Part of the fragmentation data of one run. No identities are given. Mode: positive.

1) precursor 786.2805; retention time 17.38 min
[81.0780 10]
[95.0611 17]
[109.0760 14]
[123.1520 6]
[140.0480 6]
[154.1570 6]
[184.1070 12]
[210.1991 9]
[290.3130 30]
[308.2831 100]

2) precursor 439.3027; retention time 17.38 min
[56.8991 18]
[71.0370 26]
[81.0610 26]
[85.0781 19]
[95.1200 98]
[109.0810 26]
[123.1620 27]
[379.3091 100]
[383.2880 18]
[421.3030 23]

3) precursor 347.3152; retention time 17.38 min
[57.0111 52]
[71.0001 32]
[81.0110 21]
[85.0320 19]
[89.0551 100]
[109.0611 17]
[121.0550 23]
[123.0780 18]
[151.0090 25]
[329.2640 27]

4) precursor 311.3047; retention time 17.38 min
[56.9620 27]
[71.0750 12]
[72.9631 18]
[81.0401 13]
[91.0770 17]
[95.0281 15]
[221.0560 79]
[225.0401 38]
[239.0370 100]
[255.1210 14]

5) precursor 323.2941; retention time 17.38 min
[56.9370 96]
[69.0180 100]
[81.0431 81]
[82.9850 92]
[95.0630 96]
[97.0820 85]
[121.1361 60]
[123.0720 58]
[267.1780 91]
[305.2350 85]

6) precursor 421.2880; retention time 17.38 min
[56.9880 47]
[85.0000 43]
[95.1070 49]
[154.9800 94]
[162.9691 81]
[171.0111 65]
[172.0890 55]
[191.0380 79]
[365.2851 100]
[403.3540 48]

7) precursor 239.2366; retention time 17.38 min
[54.9820 37]
[57.0191 100]
[71.0510 30]
[72.9471 37]
[81.0050 50]
[90.9900 43]
[95.0130 70]
[105.0130 39]
[109.0870 33]
[221.1190 81]

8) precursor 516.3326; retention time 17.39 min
[85.1190 7]
[102.1190 100]
[119.1621 22]
[313.2360 7]
[327.1680 23]
[355.1931 35]
[404.1470 12]
[459.4080 10]
[460.3491 66]
[481.2050 6]

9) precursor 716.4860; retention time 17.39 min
[184.0141 100]
[185.0560 19]

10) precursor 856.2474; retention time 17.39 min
[110.9651 45]
[184.0430 100]
[239.2161 65]
[356.8370 59]
[384.8820 50]
[598.0060 91]
[726.0680 66]
[756.5291 58]
[771.3621 82]
[838.3290 49]

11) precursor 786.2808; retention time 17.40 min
[81.0291 12]
[95.0551 25]
[109.0420 18]
[140.0750 9]
[184.0240 37]
[210.1660 10]
[290.2560 15]
[291.2730 34]
[308.3020 58]
[309.2600 100]

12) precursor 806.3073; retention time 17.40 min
[83.1090 31]
[95.0920 40]
[97.0851 43]
[109.1270 36]
[184.1160 100]
[266.2990 37]
[292.2510 60]
[489.9800 58]
[534.0050 35]
[770.1610 37]

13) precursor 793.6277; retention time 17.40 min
[81.0640 23]
[93.9811 6]
[178.1140 6]
[206.1650 12]
[220.1521 6]
[221.1871 70]
[250.1680 100]
[266.1310 29]
[362.2350 13]
[406.3150 14]

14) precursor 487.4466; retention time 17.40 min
[56.9011 3]
[74.9730 3]
[102.1220 100]
[131.0611 7]
[146.9230 6]
[339.3430 7]
[341.3520 6]
[346.3530 19]
[469.3450 4]

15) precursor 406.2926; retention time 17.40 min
[248.2130 44]
[266.1320 100]
[360.3330 24]

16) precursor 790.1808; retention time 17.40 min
[81.0281 15]
[83.0331 22]
[95.1260 50]
[151.1850 19]
[184.0280 35]
[212.2020 100]
[268.2071 16]
[282.3000 15]
[308.2000 13]
[790.1851 21]

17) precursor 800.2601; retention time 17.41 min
[109.0540 7]
[119.0551 11]
[184.0630 8]
[261.1421 9]
[278.2830 100]
[279.2560 7]
[294.2461 7]
[304.2870 24]
[322.2271 22]
[356.8100 7]

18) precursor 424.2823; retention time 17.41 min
[57.9641 100]
[81.0420 12]
[89.0570 7]
[96.9840 14]
[99.0920 14]
[123.1530 38]
[140.0800 22]
[142.0200 19]
[143.0141 7]
[237.1990 9]

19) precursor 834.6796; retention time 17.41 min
[81.0651 6]
[104.1050 7]
[184.0491 46]
[221.1111 12]
[250.2000 28]
[266.0721 6]
[384.8150 5]
[449.4110 100]
[580.4840 7]
[651.7030 11]

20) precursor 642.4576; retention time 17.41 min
[70.9640 12]
[85.0360 14]
[89.0830 39]
[123.0620 16]
[133.0051 37]
[177.0810 16]
[183.9610 9]
[283.2080 7]
[340.2680 100]
[526.3721 7]

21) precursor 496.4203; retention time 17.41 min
[104.1340 64]
[184.0981 100]
[313.3140 4]
[478.4380 14]

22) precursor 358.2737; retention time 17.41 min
[54.9181 6]
[81.0711 3]
[99.0400 100]
[121.0340 10]
[177.1310 34]
[225.0600 6]
[269.1740 14]

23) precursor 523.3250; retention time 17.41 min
[104.0660 74]
[105.0940 18]
[184.0531 100]
[185.0560 30]
[340.3650 4]
[365.2990 6]
[381.2790 3]
[403.3440 4]
[463.2550 28]
[505.3170 26]

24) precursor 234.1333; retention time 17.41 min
[55.0360 17]
[57.0020 19]
[83.0071 16]
[101.1111 16]
[111.0601 69]
[129.0240 13]
[155.0840 88]
[172.9921 100]
[199.0360 13]
[217.0760 92]

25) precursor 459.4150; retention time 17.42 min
[74.0461 100]
[81.0301 14]
[95.0851 13]
[149.0130 12]
[167.0710 10]
[221.0461 9]
[225.0540 12]
[239.0730 14]
[381.3600 12]
[403.2090 20]

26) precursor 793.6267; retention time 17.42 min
[80.9361 64]
[184.1691 74]
[221.0980 92]
[222.1210 63]
[250.0681 100]
[251.1991 76]
[266.1530 35]
[267.0670 29]
[409.3331 27]
[410.3860 27]

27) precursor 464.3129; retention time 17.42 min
[123.1011 55]
[155.0401 27]
[202.1021 62]
[284.7700 25]
[312.3730 32]
[340.3000 44]
[343.0561 25]
[359.0750 28]
[360.9500 100]
[431.1460 41]

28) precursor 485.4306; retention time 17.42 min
[83.0380 7]
[100.0831 100]
[102.0770 10]
[184.2050 8]
[202.1281 6]
[285.1430 3]
[341.3530 4]
[342.2970 10]
[344.3441 15]
[385.3621 4]

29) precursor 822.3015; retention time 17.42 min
[81.0421 71]
[82.9910 40]
[95.0870 100]
[109.0910 45]
[121.1080 25]
[123.1331 27]
[168.1150 30]
[220.1860 49]
[437.2170 47]
[487.3040 36]

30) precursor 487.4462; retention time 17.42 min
[74.0900 12]
[85.0620 8]
[102.1131 100]
[103.0551 28]
[119.0790 12]
[131.0590 6]
[146.9350 10]
[337.2410 11]
[342.2480 7]
[347.3450 21]

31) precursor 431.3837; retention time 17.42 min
[56.9420 55]
[83.1160 63]
[95.1141 98]
[109.0930 58]
[121.0760 59]
[133.0580 74]
[135.1350 57]
[149.0551 61]
[339.2590 100]
[413.3330 79]

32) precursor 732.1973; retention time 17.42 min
[80.9490 10]
[108.9920 16]
[138.9521 9]
[184.0640 60]
[193.2061 7]
[195.1030 100]
[210.1061 11]
[254.2261 9]
[425.1520 6]
[715.1431 14]

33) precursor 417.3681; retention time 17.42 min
[69.0800 38]
[71.0561 29]
[83.0731 26]
[85.0800 25]
[95.1180 23]
[119.0080 66]
[120.0971 40]
[121.0840 26]
[149.0070 100]
[361.2531 51]

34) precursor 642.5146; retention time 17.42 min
[89.0581 84]
[97.1230 18]
[117.0700 12]
[123.1111 13]
[133.0980 72]
[177.1300 24]
[184.0350 33]
[299.2110 10]
[340.2780 100]
[343.3940 10]

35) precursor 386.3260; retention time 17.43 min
[80.9600 47]
[91.0090 29]
[95.0870 42]
[221.1410 28]
[222.0510 33]
[225.0150 100]
[225.9650 68]
[226.2820 40]
[239.0840 34]
[240.0531 45]

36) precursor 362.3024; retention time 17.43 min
[56.9090 67]
[80.9770 17]
[102.1111 14]
[123.0971 22]
[139.0780 22]
[149.0081 82]
[201.9980 19]
[251.0320 100]
[307.0740 51]
[345.2510 16]

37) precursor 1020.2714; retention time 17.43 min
[355.6681 20]
[356.7180 100]
[384.6770 27]
[465.2550 36]
[488.7250 24]
[513.9180 25]
[543.9070 38]
[588.0261 39]
[648.0980 25]
[837.8951 20]

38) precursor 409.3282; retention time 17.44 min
[81.0011 100]
[93.9520 34]
[164.0670 16]
[221.1741 25]
[222.1830 28]
[250.1560 68]
[251.1331 94]
[266.1300 17]
[267.1731 28]
[353.1901 31]

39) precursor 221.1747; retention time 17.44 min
[57.0171 10]
[73.0721 88]
[91.0500 100]
[95.0321 22]
[105.0310 8]
[137.0600 15]
[143.0280 14]
[161.0211 13]
[165.0540 11]
[179.0910 18]

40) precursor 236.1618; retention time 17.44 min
[55.9151 13]
[56.9700 28]
[57.9210 8]
[77.0220 8]
[95.0441 44]
[104.0400 13]
[104.9910 10]
[140.9820 50]
[180.1830 21]
[219.0621 100]

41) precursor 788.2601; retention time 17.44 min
[80.9890 9]
[95.0250 14]
[109.0950 9]
[184.0181 20]
[266.2881 100]
[274.2790 8]
[292.2340 40]
[309.2340 9]
[310.2361 20]
[490.0201 8]

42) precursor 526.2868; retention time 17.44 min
[86.1161 7]
[105.1261 33]
[106.1271 10]
[167.9771 12]
[184.0860 100]
[185.0531 44]
[186.0760 32]
[343.3441 4]
[465.2910 80]
[508.4370 35]

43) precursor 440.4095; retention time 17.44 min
[56.9810 8]
[61.9620 7]
[95.1040 11]
[183.9911 6]
[283.3110 27]
[300.2120 17]
[340.2801 100]
[354.1851 11]
[380.2680 6]
[422.2270 6]

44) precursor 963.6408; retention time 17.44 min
[341.3651 100]
[421.2491 7]
[464.2851 12]
[482.3790 19]

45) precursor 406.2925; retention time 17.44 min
[81.0810 16]
[126.9590 16]
[165.0390 63]
[248.1361 18]
[249.0800 30]
[266.2290 52]
[267.1220 59]
[351.2290 38]
[361.3401 100]
[389.3250 40]

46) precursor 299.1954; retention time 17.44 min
[54.9170 52]
[56.9761 96]
[68.9850 100]
[71.0700 49]
[81.0621 76]
[83.0920 85]
[95.0340 84]
[97.1020 84]
[109.1280 60]
[281.1050 63]

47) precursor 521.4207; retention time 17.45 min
[86.0720 7]
[95.0281 6]
[101.0831 7]
[129.0170 9]
[184.0550 100]
[185.0190 25]
[283.3210 7]
[467.3300 7]
[485.4510 11]
[503.3940 31]

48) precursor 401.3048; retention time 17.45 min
[95.1100 12]
[123.0490 10]
[243.1980 9]
[271.2030 9]
[289.0781 16]
[298.9940 12]
[299.3390 13]
[327.2491 13]
[345.2180 100]
[383.2361 40]

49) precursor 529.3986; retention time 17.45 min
[104.1421 76]
[184.0531 100]
[346.3441 4]
[511.4530 20]

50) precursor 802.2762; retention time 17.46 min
[71.0230 16]
[81.0721 16]
[95.0591 27]
[123.1121 10]
[184.2200 10]
[224.2551 20]
[250.2150 15]
[268.2361 28]
[290.2150 23]
[308.3200 100]

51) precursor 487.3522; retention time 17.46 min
[56.9590 7]
[62.0551 8]
[81.0740 8]
[102.1230 79]
[147.0141 47]
[174.0650 17]
[339.2930 9]
[341.3090 56]
[346.3831 100]
[469.4780 14]

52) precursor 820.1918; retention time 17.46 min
[112.0680 12]
[126.0670 18]
[140.0430 25]
[154.0871 10]
[196.1830 100]
[198.1690 35]
[206.1360 10]
[224.2330 14]
[242.1520 69]
[281.2940 13]

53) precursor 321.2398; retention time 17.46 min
[56.9831 57]
[68.9570 63]
[81.0990 63]
[83.0780 59]
[93.0810 56]
[95.1061 67]
[123.1360 53]
[133.1290 50]
[265.9460 52]
[304.1120 100]

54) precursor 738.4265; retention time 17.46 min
[84.9410 6]
[86.0330 9]
[184.0390 38]
[311.1830 3]
[465.2841 4]
[554.4001 8]
[555.4290 100]
[667.4131 4]
[678.2920 4]
[679.4230 42]

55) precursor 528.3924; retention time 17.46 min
[88.1060 23]
[102.1241 30]
[104.1220 89]
[105.1011 5]
[184.0511 100]
[186.1230 5]
[457.2941 6]
[467.3080 9]
[475.3590 10]
[510.3951 26]

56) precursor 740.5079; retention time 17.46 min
[86.0330 4]
[102.0380 9]
[184.0160 100]
[403.1070 18]
[459.2240 8]
[486.3210 3]
[550.5070 3]
[557.4770 15]
[681.3240 3]
[706.5680 10]

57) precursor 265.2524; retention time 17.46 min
[54.9670 62]
[57.0640 63]
[67.0480 47]
[69.0660 100]
[81.0611 66]
[83.0920 84]
[95.0580 50]
[96.0851 52]
[97.0530 70]
[248.1840 61]

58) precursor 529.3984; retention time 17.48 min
[104.1320 83]
[105.0340 22]
[184.1111 100]
[185.0591 27]
[347.3680 3]
[471.3810 4]
[474.3221 3]
[512.3890 25]

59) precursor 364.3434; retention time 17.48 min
[67.0551 22]
[81.0611 29]
[95.0751 25]
[97.0770 34]
[121.1070 71]
[135.1100 62]
[149.0500 31]
[254.2881 100]
[272.2751 68]
[346.2971 62]

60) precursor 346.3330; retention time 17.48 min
[56.9461 100]
[67.0591 58]
[69.0571 89]
[81.0721 85]
[83.0260 98]
[95.0730 87]
[97.1360 98]
[121.0631 76]
[135.1521 66]
[199.1541 91]

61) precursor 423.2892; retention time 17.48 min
[56.9761 86]
[88.0930 18]
[109.0330 9]
[123.0490 10]
[142.0690 100]
[283.1160 20]
[339.2711 56]
[363.2090 10]
[367.3040 25]
[405.2970 17]

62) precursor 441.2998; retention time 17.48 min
[56.9810 75]
[99.0731 100]
[111.0161 38]
[127.1720 37]
[159.0341 79]
[265.2510 35]
[339.2470 74]
[352.1771 34]
[381.3460 79]
[385.2241 48]

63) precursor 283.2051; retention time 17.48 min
[54.9831 15]
[57.0391 11]
[69.0960 12]
[107.1330 9]
[121.1391 91]
[133.1301 53]
[142.0990 98]
[147.1021 100]
[157.0421 7]
[175.1111 71]

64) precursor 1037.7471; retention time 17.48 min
[353.1860 24]
[707.5230 100]
[721.5560 63]

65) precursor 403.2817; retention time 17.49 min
[99.0930 17]
[100.0630 5]
[171.0780 6]
[225.0690 8]
[226.0130 9]
[240.0141 6]
[291.0891 52]
[296.1331 7]
[347.1081 100]
[403.2831 78]

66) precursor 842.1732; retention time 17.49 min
[202.0511 31]
[364.1871 57]
[460.0780 31]
[494.8250 34]
[599.9050 43]
[600.8210 43]
[655.1120 31]
[771.2911 49]
[783.2781 74]
[825.3310 100]

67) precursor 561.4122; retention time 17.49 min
[89.0560 4]
[123.0141 4]
[133.0760 5]
[197.1020 3]
[247.1490 12]
[282.3391 13]
[339.2761 100]
[393.0861 3]
[545.3950 7]

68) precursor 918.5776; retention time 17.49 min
[95.0941 39]
[184.0900 76]
[216.8780 31]
[490.0290 33]
[581.1990 65]
[637.2791 47]
[677.3890 35]
[804.2990 31]
[859.4980 41]
[862.4280 100]

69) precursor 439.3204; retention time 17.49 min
[56.9361 10]
[95.1060 9]
[195.1990 4]
[326.1451 3]
[327.2090 4]
[353.2500 47]
[379.2891 20]
[383.2881 10]
[421.4700 4]
[439.3170 100]

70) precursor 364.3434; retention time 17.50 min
[83.0540 49]
[95.1070 38]
[121.1141 57]
[122.1610 41]
[135.1700 41]
[136.1320 44]
[255.2760 80]
[273.2541 73]
[305.2420 48]
[347.2680 100]

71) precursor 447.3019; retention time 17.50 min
[71.0490 9]
[85.0670 9]
[91.0380 8]
[99.0580 8]
[148.9570 35]
[166.8850 7]
[335.1350 31]
[360.9710 22]
[391.3230 100]
[429.2820 8]

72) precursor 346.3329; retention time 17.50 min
[56.9820 26]
[69.0200 9]
[71.0511 11]
[83.0581 12]
[85.0481 11]
[89.0390 30]
[95.0520 12]
[97.1340 9]
[151.0320 10]
[291.0450 100]

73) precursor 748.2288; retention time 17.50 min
[119.0690 23]
[140.0891 27]
[184.0051 40]
[224.1940 97]
[226.1641 48]
[238.1360 100]
[240.2950 33]
[270.2160 99]
[284.0950 60]
[565.4310 46]

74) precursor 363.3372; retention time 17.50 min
[56.9891 72]
[81.0070 17]
[97.1060 22]
[121.1050 33]
[135.1600 25]
[149.0341 100]
[251.0251 37]
[253.2970 36]
[271.1910 32]
[345.3530 41]

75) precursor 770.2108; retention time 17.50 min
[95.1020 100]
[109.1311 78]
[119.1090 59]
[122.9901 59]
[183.9060 66]
[184.2140 48]
[267.2240 79]
[310.2261 58]
[489.8240 49]
[490.2620 56]

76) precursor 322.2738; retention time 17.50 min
[66.9840 77]
[69.0860 50]
[79.0881 50]
[80.9750 85]
[83.0960 53]
[93.1001 88]
[95.0930 100]
[107.1200 64]
[147.0441 45]
[149.0830 47]

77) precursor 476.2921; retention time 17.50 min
[149.0591 30]
[166.9751 32]
[221.0680 42]
[225.0480 53]
[238.9870 64]
[295.1381 42]
[299.0670 47]
[369.1130 35]
[381.2890 100]
[403.2440 53]

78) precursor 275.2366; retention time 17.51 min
[99.0030 20]
[105.0940 15]
[111.1060 48]
[112.0940 17]
[123.0870 100]
[124.0520 72]
[135.0161 16]
[165.1330 25]
[166.0830 34]
[258.2371 37]

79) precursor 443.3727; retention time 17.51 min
[69.0090 32]
[100.9660 37]
[139.1120 21]
[149.0061 16]
[166.9660 14]
[185.0630 30]
[203.0551 100]
[221.1470 29]
[239.0760 47]
[323.3660 15]

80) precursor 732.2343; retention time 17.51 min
[81.0810 12]
[83.0831 11]
[95.1060 21]
[97.0851 9]
[109.0701 17]
[123.0940 10]
[137.1600 6]
[193.1711 12]
[211.2231 6]
[254.1490 100]

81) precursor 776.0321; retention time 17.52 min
[384.6860 38]
[426.7371 72]
[468.8140 37]
[483.7990 57]
[510.8910 100]
[514.6230 45]
[543.0170 55]
[578.9431 33]
[606.0770 49]
[715.9250 45]

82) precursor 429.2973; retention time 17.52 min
[56.9631 24]
[139.0930 33]
[149.0540 24]
[167.0170 38]
[203.1320 74]
[204.1360 74]
[205.1120 48]
[340.9660 24]
[358.9580 100]
[373.2401 41]

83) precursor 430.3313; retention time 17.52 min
[216.1140 6]
[283.1111 100]
[339.2820 91]
[360.0270 4]

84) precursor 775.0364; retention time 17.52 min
[226.9021 29]
[238.8670 26]
[279.1460 25]
[383.6960 48]
[467.8770 47]
[510.0410 100]
[513.7090 24]
[541.9070 39]
[577.8281 41]
[714.9200 34]

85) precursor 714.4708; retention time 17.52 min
[184.0500 100]
[185.0220 17]

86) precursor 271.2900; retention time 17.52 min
[56.9730 92]
[71.0321 58]
[97.0910 61]
[109.0340 63]
[135.0941 66]
[147.0611 61]
[169.0320 82]
[197.1430 55]
[215.2250 65]
[253.1181 100]

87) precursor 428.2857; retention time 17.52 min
[57.0641 13]
[71.0390 18]
[72.0861 6]
[122.1360 7]
[139.1331 30]
[140.1120 16]
[185.1510 28]
[186.1250 16]
[203.1100 100]
[204.1170 69]

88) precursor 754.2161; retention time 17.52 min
[86.0960 7]
[107.0190 7]
[120.9941 8]
[123.1561 9]
[182.1411 14]
[183.9830 100]
[185.0120 12]
[200.1031 12]
[276.0990 57]
[571.4501 10]

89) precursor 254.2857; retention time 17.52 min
[56.9821 31]
[67.0551 61]
[79.0670 58]
[81.0411 61]
[83.0290 39]
[93.1040 59]
[95.1260 70]
[107.0171 65]
[135.1470 100]
[149.0780 34]

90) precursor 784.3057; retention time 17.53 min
[95.1171 18]
[109.0581 13]
[183.2260 14]
[184.0500 25]
[197.2121 11]
[267.2541 100]
[284.2850 15]
[306.2321 15]
[310.2600 76]
[328.2720 16]

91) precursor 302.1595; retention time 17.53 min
[54.9200 43]
[56.9600 32]
[69.0371 22]
[81.0080 21]
[85.0590 26]
[102.0840 100]
[141.0630 53]
[201.9110 23]
[213.1200 79]
[255.9771 24]

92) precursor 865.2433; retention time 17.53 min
[183.9960 15]
[246.1530 25]
[289.1150 100]
[290.0550 53]
[291.1530 21]
[340.4220 57]
[485.3280 10]
[623.5491 28]
[637.1151 10]
[804.3590 12]

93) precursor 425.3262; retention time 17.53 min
[56.9600 40]
[67.0210 100]
[69.0221 24]
[71.0521 29]
[81.0660 28]
[85.0250 54]
[95.0051 60]
[109.0481 21]
[113.0920 29]
[313.2660 24]

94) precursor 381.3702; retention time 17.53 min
[69.0741 80]
[81.0431 76]
[83.0831 76]
[95.1180 100]
[97.0810 80]
[109.1490 64]
[121.1141 56]
[135.1261 47]
[265.1471 46]
[346.2640 46]

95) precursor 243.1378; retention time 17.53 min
[54.9691 29]
[57.0070 100]
[68.9730 17]
[81.0330 18]
[94.9820 21]
[102.1160 46]
[113.0420 19]
[123.1671 31]
[145.0011 21]
[187.1700 18]

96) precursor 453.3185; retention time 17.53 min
[68.9870 14]
[126.9911 75]
[165.0201 100]
[168.9660 81]
[183.0020 19]
[313.2640 43]
[329.2971 41]
[330.3730 37]
[340.3040 16]
[436.1811 18]

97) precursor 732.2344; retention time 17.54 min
[81.0451 12]
[83.0421 12]
[95.1220 26]
[97.0250 13]
[123.0920 10]
[194.2290 11]
[211.2201 9]
[254.2190 65]
[255.1821 100]
[349.2480 15]

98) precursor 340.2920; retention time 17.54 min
[57.0051 7]
[69.0151 3]
[83.0520 3]
[95.1200 3]
[121.0971 4]
[175.1400 4]
[176.0660 5]
[283.1950 24]
[284.1690 100]

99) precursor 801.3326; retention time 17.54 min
[109.0730 5]
[123.0901 9]
[180.1020 5]
[197.1420 10]
[266.2451 6]
[267.2650 78]
[278.2960 15]
[279.2170 23]
[310.3470 100]
[323.0551 5]

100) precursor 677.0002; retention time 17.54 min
[356.7331 31]
[384.9520 25]
[399.6870 34]
[426.7350 42]
[441.7680 20]
[468.7880 54]
[483.7840 24]
[510.8560 59]
[525.9061 51]
[553.0361 100]

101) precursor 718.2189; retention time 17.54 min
[81.1091 19]
[95.0561 32]
[98.1170 23]
[109.1120 23]
[184.0840 100]
[196.1240 24]
[222.2040 21]
[223.1640 26]
[240.1280 33]
[241.1450 51]

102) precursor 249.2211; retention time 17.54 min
[57.0570 62]
[71.0350 52]
[81.0320 64]
[95.0311 100]
[107.0871 44]
[109.1270 56]
[123.0411 32]
[161.0600 54]
[193.1730 68]
[231.1600 38]

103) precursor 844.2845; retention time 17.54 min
[195.1460 9]
[557.0021 9]
[612.1121 7]
[642.0731 8]
[670.0480 8]
[684.1901 24]
[742.2620 100]
[756.1750 7]
[768.2120 8]
[826.3430 14]

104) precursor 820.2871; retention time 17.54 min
[95.0801 38]
[184.0030 86]
[196.0521 100]
[210.1430 45]
[224.1790 65]
[238.2081 43]
[242.0481 76]
[280.3201 83]
[281.2330 85]
[306.3610 59]

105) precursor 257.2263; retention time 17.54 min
[54.9431 20]
[56.9981 100]
[69.0411 31]
[71.0660 42]
[81.0531 16]
[83.0640 20]
[89.1230 21]
[95.1291 22]
[103.0830 14]
[201.1541 17]

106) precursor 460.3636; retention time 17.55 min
[101.1040 50]
[102.0371 13]
[187.0570 22]
[225.0931 12]
[313.2200 31]
[314.2671 100]
[324.1820 14]
[349.2231 11]
[405.3040 32]
[426.3210 41]

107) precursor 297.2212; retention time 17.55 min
[54.9140 45]
[57.0151 77]
[68.9771 58]
[81.0790 46]
[83.1001 41]
[133.0350 45]
[225.0300 56]
[226.9960 100]
[241.1120 43]
[279.1090 49]

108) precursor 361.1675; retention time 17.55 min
[185.0270 15]
[196.9830 19]
[211.0421 14]
[213.0611 23]
[214.9710 19]
[228.9830 100]
[279.1040 26]
[295.1130 26]
[305.0570 16]
[343.3270 15]

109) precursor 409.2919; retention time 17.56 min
[197.1550 17]
[198.0780 17]
[253.1400 13]
[254.1501 17]
[350.3430 4]
[353.2090 27]
[354.2040 100]

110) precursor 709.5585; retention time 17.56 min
[184.0121 3]
[353.3101 100]
[379.3021 92]
[691.5621 42]

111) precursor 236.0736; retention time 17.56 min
[56.9951 35]
[81.0410 10]
[95.0171 54]
[104.0171 14]
[121.1600 12]
[123.0160 11]
[140.9540 50]
[180.0750 26]
[201.0770 11]
[218.9850 100]

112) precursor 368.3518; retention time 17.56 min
[102.1070 56]
[311.3810 100]

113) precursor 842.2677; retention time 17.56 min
[207.1261 26]
[626.0590 15]
[670.1280 31]
[710.1360 13]
[724.2900 16]
[726.1980 20]
[740.2211 100]
[754.2330 15]
[782.2390 13]
[824.2880 34]

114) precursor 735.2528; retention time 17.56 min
[184.0040 38]
[184.9050 13]
[238.1570 100]
[239.2491 85]
[240.0070 26]
[349.1841 38]
[353.3011 15]
[379.3391 60]
[534.1470 12]
[717.6130 34]

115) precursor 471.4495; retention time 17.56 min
[88.1070 9]
[234.1390 10]
[312.3640 12]
[313.3510 19]
[314.3860 22]
[330.3940 15]
[331.3451 16]
[369.3340 25]
[370.3430 65]
[371.4171 100]

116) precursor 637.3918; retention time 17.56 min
[184.0220 5]
[336.9980 4]
[353.2001 5]
[381.1780 13]
[393.1210 11]
[463.3230 17]
[469.3200 9]
[491.3980 25]
[525.1791 34]
[581.3090 100]

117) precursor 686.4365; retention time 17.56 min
[184.0960 74]
[341.3461 10]
[354.2761 9]
[355.1440 13]
[360.9730 8]
[431.0400 9]
[481.3091 8]
[503.4190 100]
[571.5471 24]
[627.4421 69]

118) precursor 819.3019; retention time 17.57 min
[95.0331 6]
[137.0401 4]
[184.0621 5]
[280.2570 100]
[281.2451 27]
[288.1610 9]
[306.2350 37]
[324.3060 41]
[784.1710 5]
[784.5550 4]

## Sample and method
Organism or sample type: Homo sapiens
Mass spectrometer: Orbitrap Eclipse
This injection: material: plasma (NIST SRM 1950 reference material); method: MS/MS in quadrupole linear ion trap
Study: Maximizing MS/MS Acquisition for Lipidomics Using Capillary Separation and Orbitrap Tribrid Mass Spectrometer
